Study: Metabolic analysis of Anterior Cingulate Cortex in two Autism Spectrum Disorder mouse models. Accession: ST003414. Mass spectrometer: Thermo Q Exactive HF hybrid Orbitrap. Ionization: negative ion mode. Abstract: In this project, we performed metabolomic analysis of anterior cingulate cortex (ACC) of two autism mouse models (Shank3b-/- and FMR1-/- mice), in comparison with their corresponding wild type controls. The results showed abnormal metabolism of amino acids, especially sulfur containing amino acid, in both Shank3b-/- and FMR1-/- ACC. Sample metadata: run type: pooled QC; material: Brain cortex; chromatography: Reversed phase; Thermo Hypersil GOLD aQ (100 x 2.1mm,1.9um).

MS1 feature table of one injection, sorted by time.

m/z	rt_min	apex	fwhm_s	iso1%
611.9256	1.17	1.8e5	3	-
597.8684	1.17	1.7e5	2	-
571.8780	1.17	1.7e5	3	-
685.8281	1.17	1.6e5	3	-
507.8833	1.17	1.6e5	5	-
535.9301	1.17	1.5e5	3	-
642.8219	1.17	1.5e5	2	-
543.8822	1.17	1.5e5	4	-
634.8746	1.17	1.4e5	3	-
733.8030	1.17	1.4e5	2	-
513.9483	1.17	1.4e5	3	-
618.8984	1.17	1.3e5	3	-
716.8771	1.17	1.3e5	2	-
732.8521	1.17	1.3e5	2	-
519.9549	1.17	1.3e5	3	-
587.8504	1.17	1.2e5	3	57
592.9362	1.17	1.2e5	2	-
690.9154	1.17	1.1e5	2	-
597.0279	1.17	1.0e5	2	-
559.8815	1.17	1.0e5	4	-
545.0422	1.17	1.0e5	3	-
500.9937	1.17	9.3e4	4	51
695.0059	1.17	9.2e4	2	-
631.8990	1.17	8.7e4	3	-
738.8583	1.17	8.4e4	2	-
511.9403	1.17	8.0e4	4	-
566.9071	1.17	7.8e4	3	-
576.9623	1.17	7.7e4	5	-
706.8860	1.17	6.4e4	4	-
735.0338	1.17	6.3e4	2	-
561.0149	1.17	6.1e4	3	-
678.9193	1.17	5.8e4	2	-
628.8710	1.17	5.7e4	4	-
685.8617	1.17	5.6e4	4	-
604.9776	1.17	5.6e4	4	-
606.9410	1.17	5.2e4	7	-
522.9775	1.17	5.1e4	5	-
689.9586	1.17	4.9e4	2	-
711.9424	1.17	4.5e4	3	-
661.9439	1.17	4.0e4	2	-
759.7592	1.17	3.9e4	5	-
677.9175	1.17	3.6e4	2	-
746.8084	1.17	3.6e4	4	-
613.8118	1.18	2.7e5	3	-
542.9022	1.18	2.1e5	3	-
575.8554	1.18	1.7e5	3	-
576.9327	1.18	1.5e5	3	55
525.0117	1.18	1.5e5	3	-
586.9216	1.18	1.5e5	4	-
640.8798	1.18	1.4e5	2	-
520.9197	1.18	1.3e5	3	-
637.0562	1.18	1.3e5	5	-
578.9412	1.18	1.3e5	4	-
581.8646	1.18	1.2e5	3	-
685.0100	1.18	1.1e5	4	-
585.0070	1.18	9.3e4	5	-
608.9060	1.18	8.3e4	3	-
580.9137	1.18	8.0e4	5	-
504.9464	1.18	7.4e4	4	-
620.9519	1.18	7.3e4	4	-
700.9855	1.18	6.8e4	5	-
684.9021	1.18	6.6e4	5	-
510.7780	1.18	5.9e4	4	-
623.9533	1.18	5.1e4	6	-
677.8849	1.18	4.2e4	3	-
588.8881	1.18	4.1e4	3	-
740.9102	1.18	3.8e4	4	-
630.8584	1.18	3.4e4	3	-
662.8309	1.19	2.6e5	3	-
504.9164	1.19	2.6e5	3	-
640.8495	1.19	2.5e5	3	-
587.0326	1.19	2.0e5	5	-
562.9678	1.19	2.0e5	4	-
510.9243	1.19	1.8e5	3	-
586.8920	1.19	1.8e5	3	-
603.0070	1.19	1.7e5	5	-
558.8763	1.19	1.7e5	4	-
590.0064	1.19	1.7e5	4	-
678.8048	1.19	1.6e5	3	-
651.9142	1.19	1.6e5	4	-
520.8901	1.19	1.6e5	3	-
629.9323	1.19	1.4e5	3	-
569.9399	1.19	1.3e5	4	-
544.8698	1.19	1.2e5	4	-
605.9805	1.19	9.9e4	4	-
709.9644	1.19	9.2e4	3	-
603.9702	1.19	8.7e4	3	-
528.8953	1.19	8.6e4	3	-
572.0800	1.19	8.2e4	4	-
602.8666	1.19	7.8e4	4	-
574.0317	1.19	7.6e4	4	-
771.8756	1.19	7.4e4	4	-
613.9592	1.19	7.3e4	4	-
547.9554	1.19	7.2e4	6	-
749.8948	1.19	6.9e4	6	-
645.9050	1.19	6.6e4	4	-
619.9437	1.19	6.5e4	5	-
728.0224	1.19	6.3e4	4	-
588.0575	1.19	6.2e4	4	-
712.0478	1.19	5.7e4	4	-
